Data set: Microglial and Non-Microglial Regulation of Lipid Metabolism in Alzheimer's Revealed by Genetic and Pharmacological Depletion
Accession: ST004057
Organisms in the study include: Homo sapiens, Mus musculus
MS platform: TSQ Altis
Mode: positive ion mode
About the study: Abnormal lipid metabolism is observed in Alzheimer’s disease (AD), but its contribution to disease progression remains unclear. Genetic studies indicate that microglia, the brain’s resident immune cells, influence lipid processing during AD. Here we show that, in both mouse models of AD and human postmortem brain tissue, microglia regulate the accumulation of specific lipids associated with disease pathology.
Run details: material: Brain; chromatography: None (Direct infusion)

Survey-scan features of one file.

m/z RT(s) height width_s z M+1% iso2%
883.5 19 3.7e5 23 - - -
710.7 19 3.6e5 9 - - -
715.7 19 3.5e5 4 - - -
954.1 19 3.3e5 4 - - -
639.0 19 3.1e5 8 - - -
557.5 19 1.2e6 7 - - -
557.0 19 6.8e5 4 - - -
580.8 19 4.6e5 8 - - -
878.6 19 4.3e5 17 - - -
892.1 19 4.1e5 4 - - -
991.5 19 3.6e5 25 - - -
911.3 19 3.0e5 10 - - -
885.0 19 3.0e5 2 - - -
659.5 20 7.4e5 12 - - -
686.2 20 6.1e5 8 - - -
603.7 20 3.7e5 8 - - -
536.0 20 5.5e5 13 - - -
969.6 20 5.0e5 6 - - -
596.8 20 4.9e5 12 - - -
961.7 20 4.4e5 5 - - -
587.7 20 4.2e5 7 - - -
888.2 20 3.7e5 6 - - -
719.9 20 3.7e5 8 - - -
968.3 20 3.7e5 4 - - -
918.6 20 3.0e5 11 - - -
971.3 20 2.9e5 10 - - -
685.4 21 5.7e5 26 - - -
530.8 21 5.6e5 5 - - -
744.5 21 5.4e5 34 - - -
727.1 21 4.4e5 4 - - -
511.9 21 4.2e5 8 - - -
916.1 21 4.1e5 4 - - -
566.7 21 3.6e5 6 - - -
906.5 21 3.6e5 42 - - -
512.8 21 5.3e5 2 - - -
974.3 21 2.9e5 9 - - -
625.7 22 3.8e5 8 - - -
673.0 22 3.6e5 10 - - -
858.9 22 3.2e5 3 - - -
623.6 22 2.9e5 9 - - -
558.9 22 1.1e6 15 - - -
871.6 22 3.8e5 9 - - -
981.5 22 3.8e5 17 - - -
638.2 23 4.5e5 12 - - -
534.1 23 3.8e5 28 - - -
612.0 23 3.7e5 6 - - -
600.6 23 3.6e5 6 - - -
974.6 23 3.5e5 16 - - -
628.7 23 3.5e5 5 - - -
666.0 23 3.2e5 7 - - -
872.6 23 9.0e5 4 - - -
885.9 23 2.9e5 4 - - -
942.8 23 2.9e5 3 - - -
582.3 24 4.4e5 8 - - -
668.4 24 4.2e5 10 - - -
709.0 24 3.2e5 2 - - -
514.9 24 1.0e6 11 - - -
654.4 24 4.0e5 14 - - -
648.9 24 3.9e5 7 - - -
728.7 24 3.8e5 5 - - -
893.8 24 3.7e5 3 1 85 -
604.9 25 5.2e5 3 - - -
660.5 25 5.2e5 281 - - -
597.5 25 4.6e5 10 - - -
777.2 25 3.7e5 8 - - -
882.7 25 3.3e5 5 - - -
513.3 25 8.0e5 16 - - -
515.6 25 5.1e5 4 - - -
983.4 25 4.1e5 8 - - -
908.9 25 3.1e5 8 - - -
605.5 26 5.7e5 6 - - -
561.0 26 5.6e5 4 - - -
641.0 26 4.2e5 6 - - -
914.9 26 4.1e5 13 - - -
926.5 26 3.7e5 23 - - -
626.8 26 3.7e5 13 - - -
968.4 26 3.5e5 21 - - -
664.5 26 3.4e5 11 - - -
635.0 26 3.0e5 5 - - -
509.2 26 2.0e6 37 - - -
688.6 26 6.9e5 6 - - -
554.3 26 6.6e5 31 - - -
579.3 26 5.4e5 16 - - -
586.5 26 4.2e5 5 - - -
698.0 26 3.5e5 4 - - -
686.6 27 5.8e5 13 - - -
962.4 27 3.3e5 9 - - -
912.2 27 3.1e5 5 - - -
923.3 27 2.9e5 8 - - -
576.6 27 8.1e5 19 - - -
988.6 27 5.5e5 3 1 83 -
567.6 27 5.0e5 6 - - -
987.5 27 4.7e5 15 - - -
604.3 27 4.4e5 10 - - -
995.5 27 4.0e5 7 1 84 -
709.4 27 3.8e5 4 - - -
910.3 27 3.8e5 15 - - -
986.6 27 3.3e5 21 - - -
640.4 28 4.9e5 22 - - -
656.5 28 4.8e5 7 - - -
610.7 28 4.3e5 4 - - -
611.6 28 3.4e5 10 - - -
644.4 28 3.3e5 5 - - -
698.7 28 3.2e5 4 - - -
619.8 28 3.2e5 4 - - -
845.8 28 3.0e5 5 - - -
913.1 28 2.9e5 4 - - -
577.4 28 5.3e5 8 - - -
621.2 28 5.2e5 34 - - -
704.1 28 3.8e5 3 - - -
965.8 28 3.6e5 7 - - -
781.5 29 1.4e6 22 - - -
882.5 29 4.7e5 10 - - -
640.8 29 4.3e5 6 - - -
511.8 29 5.5e5 3 - - -
603.1 29 5.3e5 4 - - -
939.5 29 3.5e5 10 - - -
831.9 29 3.3e5 5 - - -
551.6 30 8.0e5 3 - - -
867.3 30 5.6e5 6 1 88 -
599.0 30 4.7e5 12 - - -
890.0 30 3.7e5 2 - - -
577.1 30 6.8e5 10 - - -
666.3 30 5.2e5 6 - - -
936.7 30 4.1e5 15 - - -
563.6 30 4.0e5 8 - - -
714.7 30 3.2e5 7 - - -
534.5 31 4.0e5 9 - - -
955.5 31 3.6e5 42 - - -
990.1 31 3.0e5 8 - - -
649.5 31 5.0e5 14 - - -
664.3 31 3.7e5 10 - - -
654.6 31 3.2e5 5 - - -
865.1 31 3.1e5 6 - - -
723.9 32 4.7e5 5 - - -
591.9 32 4.0e5 2 - - -
708.7 32 3.8e5 4 - - -
886.1 32 3.3e5 4 - - -
643.9 32 3.2e5 8 - - -
869.1 32 3.1e5 14 - - -
943.2 32 3.0e5 6 - - -
532.3 32 8.4e5 24 - - -
556.0 32 6.2e5 25 - - -
875.4 32 4.2e5 8 - - -
653.1 32 3.9e5 7 - - -
635.9 32 3.8e5 4 - - -
883.4 32 3.5e5 15 - - -
877.5 33 5.0e5 40 - - -
598.5 33 4.9e5 10 - - -
519.9 33 3.7e5 4 - - -
638.1 33 3.2e5 10 - - -
636.3 33 1.2e6 11 - - -
582.8 33 3.5e5 4 - - -
942.2 33 3.3e5 4 - - -
580.6 34 5.4e5 3 - - -
579.5 34 4.8e5 10 - - -
917.5 34 3.8e5 25 - - -
837.9 34 3.6e5 4 - - -
913.9 34 3.5e5 15 - - -
998.3 34 2.9e5 8 - - -
825.6 34 3.7e5 6 - - -
954.8 34 3.0e5 10 - - -
970.6 34 3.0e5 25 - - -
730.2 35 5.2e5 6 - - -
852.1 35 5.1e5 4 - - -
990.5 35 4.3e5 16 - - -
887.4 35 3.4e5 13 - - -
587.9 35 3.2e5 15 - - -
626.2 35 6.7e5 5 - - -
890.4 35 4.9e5 37 - - -
755.1 35 4.8e5 5 - - -
629.0 35 4.2e5 5 - - -
889.5 35 3.4e5 10 - - -
862.5 36 7.1e5 35 - - -
641.3 36 4.3e5 20 - - -
720.9 36 3.5e5 4 - - -
874.8 36 3.2e5 4 - - -
972.6 36 2.9e5 15 - - -
642.5 36 7.5e5 8 - - -
594.6 36 5.2e5 7 - - -
647.4 36 4.8e5 24 - - -
726.1 36 4.5e5 9 - - -
651.8 36 3.9e5 6 - - -
713.6 36 3.2e5 5 - - -
559.2 37 1.1e6 12 - - -
558.4 37 8.0e5 9 - - -
600.9 37 5.5e5 4 - - -
540.2 37 4.7e5 19 - - -
801.8 37 4.5e5 7 - - -
953.5 37 4.3e5 15 - - -
585.9 37 4.1e5 6 - - -
844.7 37 3.9e5 3 - - -
668.2 37 3.6e5 13 - - -
881.0 37 3.3e5 4 - - -
973.6 37 3.1e5 278 - - -
864.0 37 3.0e5 4 - - -
916.8 37 3.0e5 9 - - -
555.1 37 5.5e5 12 - - -
691.5 37 4.3e5 10 - - -
602.8 37 4.0e5 9 - - -
621.8 37 3.9e5 13 - - -
718.6 37 3.5e5 14 - - -
962.6 37 3.3e5 274 - - -
894.8 37 3.2e5 11 - - -
968.7 37 2.9e5 8 - - -
553.3 38 1.3e6 18 1 52 -
551.3 38 1.2e6 13 - - -
552.3 38 1.1e6 4 - - -
931.8 38 1.0e6 2 - - -
556.6 38 6.3e5 24 - - -
511.2 38 5.0e5 26 - - -
639.8 38 4.8e5 4 - - -
933.6 38 4.1e5 23 - - -
504.2 38 3.4e5 27 - - -
533.7 38 4.8e5 11 - - -
542.7 38 4.0e5 11 - - -
850.9 38 3.7e5 5 - - -
921.3 38 3.2e5 4 - - -
823.5 39 6.4e5 11 - - -
778.2 39 5.5e5 13 - - -
519.2 39 5.0e5 32 - - -
581.6 39 3.6e5 6 - - -
982.0 39 3.3e5 5 - - -
890.0 39 3.3e5 9 - - -
996.2 39 3.1e5 5 - - -
894.4 39 6.9e5 18 - - -
514.8 39 5.3e5 10 - - -
638.9 39 5.0e5 5 - - -
626.5 39 4.1e5 7 - - -
563.7 39 3.5e5 4 - - -
593.4 40 6.3e5 7 - - -
615.4 40 4.9e5 265 - - -
577.5 40 3.7e5 5 - - -
748.7 40 3.7e5 3 - - -
905.3 40 3.2e5 9 - - -
967.4 40 3.0e5 15 - - -
577.0 40 5.3e5 2 - - -
731.0 40 4.5e5 5 - - -
997.5 40 3.5e5 28 - - -
899.5 41 4.8e5 277 - - -
584.5 41 3.9e5 10 - - -
830.0 41 3.8e5 4 - - -
592.5 41 3.3e5 6 - - -
792.2 41 9.0e5 4 - - -
753.6 41 7.2e5 3 - - -
623.3 41 5.8e5 4 - - -
951.4 41 4.8e5 271 - - -
892.5 41 4.7e5 25 - - -
624.1 41 4.5e5 4 - - -
648.9 41 4.4e5 13 - - -
847.7 41 4.4e5 6 - - -
654.9 41 4.1e5 24 - - -
628.5 41 4.0e5 5 - - -
865.7 41 4.0e5 3 - - -
802.5 42 1.2e6 10 - - -
684.8 42 5.0e5 19 - - -
644.9 42 4.6e5 3 - - -
576.8 42 4.4e5 2 - - -
673.3 42 4.3e5 19 - - -
584.9 42 4.2e5 8 - - -
911.4 42 3.6e5 337 - - -
708.8 42 3.4e5 4 - - -
936.3 42 3.4e5 31 - - -
971.3 42 3.2e5 16 - - -
888.3 42 3.1e5 9 - - -
899.1 42 3.0e5 4 - - -
965.5 42 3.0e5 268 - - -
862.8 42 2.9e5 4 - - -
513.3 42 7.3e5 11 - - -
878.6 42 6.8e5 7 1 66 -
882.1 42 3.9e5 5 - - -
877.8 42 3.9e5 6 - - -
996.4 42 3.7e5 25 - - -
673.8 42 3.6e5 14 - - -
578.3 42 3.6e5 5 - - -
872.8 42 3.3e5 5 - - -
754.4 43 1.8e6 5 - - -
753.4 43 1.3e6 3 - - -
752.1 43 7.7e5 5 - - -
526.3 43 6.8e5 19 - - -
558.9 43 6.7e5 8 - - -
518.6 43 4.3e5 6 - - -
656.7 43 4.1e5 3 - - -
516.9 43 3.9e5 5 - - -
943.9 43 3.7e5 8 - - -
919.4 43 3.6e5 291 - - -
981.5 43 3.3e5 266 - - -
629.9 43 2.9e5 4 - - -
640.8 43 4.3e5 15 - - -
905.2 43 3.8e5 4 - - -
687.8 43 3.7e5 3 - - -
932.8 43 3.3e5 6 - - -
979.6 43 3.2e5 10 - - -
874.1 43 3.2e5 6 - - -
649.4 44 8.9e5 2 - - -
559.2 44 7.4e5 7 - - -
676.8 44 5.4e5 4 - - -
557.2 44 5.3e5 11 - - -
511.7 44 4.8e5 3 - - -
583.5 44 4.5e5 3 - - -
870.5 44 4.4e5 13 - - -
654.3 44 4.3e5 260 - - -
648.4 44 4.2e5 12 - - -
647.6 44 3.7e5 7 - - -
992.5 44 3.1e5 43 - - -
622.7 44 3.1e5 8 - - -
549.3 44 7.5e5 37 - - -
753.7 44 5.6e5 7 - - -
643.4 44 3.9e5 270 - - -
845.0 44 3.8e5 10 1 43 -
914.9 44 3.6e5 8 - - -
535.4 45 6.1e5 13 - - -
534.3 45 5.4e5 10 - - -
616.6 45 5.1e5 5 - - -
825.1 45 3.7e5 6 - - -
541.9 45 3.4e5 5 - - -
663.4 45 9.9e5 12 1 48 -
587.5 45 4.2e5 12 - - -
609.5 45 3.6e5 12 - - -
577.9 45 3.5e5 3 - - -
665.3 45 3.5e5 18 - - -
997.4 45 3.4e5 12 - - -
918.1 45 2.9e5 7 - - -
637.3 46 1.4e6 11 - - -
554.7 46 5.2e5 5 - - -
645.4 46 5.1e5 266 - - -
599.3 46 5.1e5 20 - - -
514.2 46 4.9e5 20 - - -
756.2 46 4.9e5 5 - - -
905.7 46 3.0e5 10 - - -
595.3 46 1.6e6 30 - - -
515.2 46 6.0e5 15 - - -
540.3 46 4.7e5 12 - - -
773.0 46 3.5e5 4 - - -
957.6 46 3.2e5 31 - - -
591.4 47 8.6e5 7 - - -
592.3 47 6.6e5 13 - - -
777.4 47 5.4e5 14 - - -
733.9 47 5.3e5 3 - - -
604.4 47 4.0e5 11 - - -
579.8 47 3.7e5 3 - - -
629.5 47 3.6e5 3 - - -
923.5 47 3.4e5 301 - - -
685.6 47 5.3e5 269 - - -
779.0 47 4.6e5 11 - - -
940.7 47 3.7e5 4 - - -
655.3 47 3.6e5 259 - - -
563.2 48 5.8e5 14 - - -
691.2 48 5.5e5 8 - - -
556.2 48 4.9e5 5 - - -
866.5 48 4.6e5 31 - - -
942.6 48 4.4e5 18 - - -
726.9 48 3.9e5 256 - - -
968.5 48 3.7e5 3 1 69 -
729.0 48 3.5e5 10 - - -
669.9 48 3.5e5 4 - - -
704.1 48 3.3e5 4 - - -
963.6 48 3.1e5 264 - - -
995.4 48 2.9e5 257 - - -
510.7 48 5.2e5 11 - - -
826.2 48 4.6e5 7 - - -
659.8 48 3.7e5 4 - - -
902.9 48 3.2e5 6 - - -
543.8 48 3.2e5 5 - - -
949.5 48 3.1e5 277 - - -
632.2 49 6.1e5 5 - - -
631.6 49 4.7e5 6 - - -
586.9 49 4.2e5 5 - - -
611.4 49 4.1e5 19 - - -
987.4 49 3.6e5 11 - - -
586.1 49 3.4e5 9 - - -
728.6 49 3.3e5 11 - - -
628.1 49 3.1e5 4 - - -
512.3 49 1.3e6 29 - - -
709.4 49 7.2e5 3 - - -
710.4 49 5.3e5 290 - - -
583.5 49 5.2e5 5 - - -
588.3 49 3.7e5 11 - - -
578.3 49 3.7e5 5 - - -
866.9 49 3.2e5 6 - - -
609.2 50 5.1e5 256 - - -
635.7 50 3.8e5 7 - - -
923.0 50 3.0e5 8 - - -
921.4 50 7.0e5 4 - - -
645.1 50 4.3e5 5 - - -
603.9 50 3.6e5 12 - - -
628.4 50 3.6e5 263 - - -
917.6 51 3.4e5 9 - - -
728.2 51 4.2e5 7 - - -
576.3 52 1.2e6 5 1 56 -
745.7 52 5.4e5 7 - - -
559.6 52 5.0e5 18 - - -
671.4 52 4.8e5 276 - - -
925.5 52 3.7e5 280 - - -
629.9 52 3.3e5 9 - - -
905.4 52 3.2e5 12 - - -
720.2 52 3.0e5 8 - - -
639.3 52 9.2e5 9 - - -
638.4 52 7.9e5 7 - - -
956.3 52 4.9e5 5 - - -
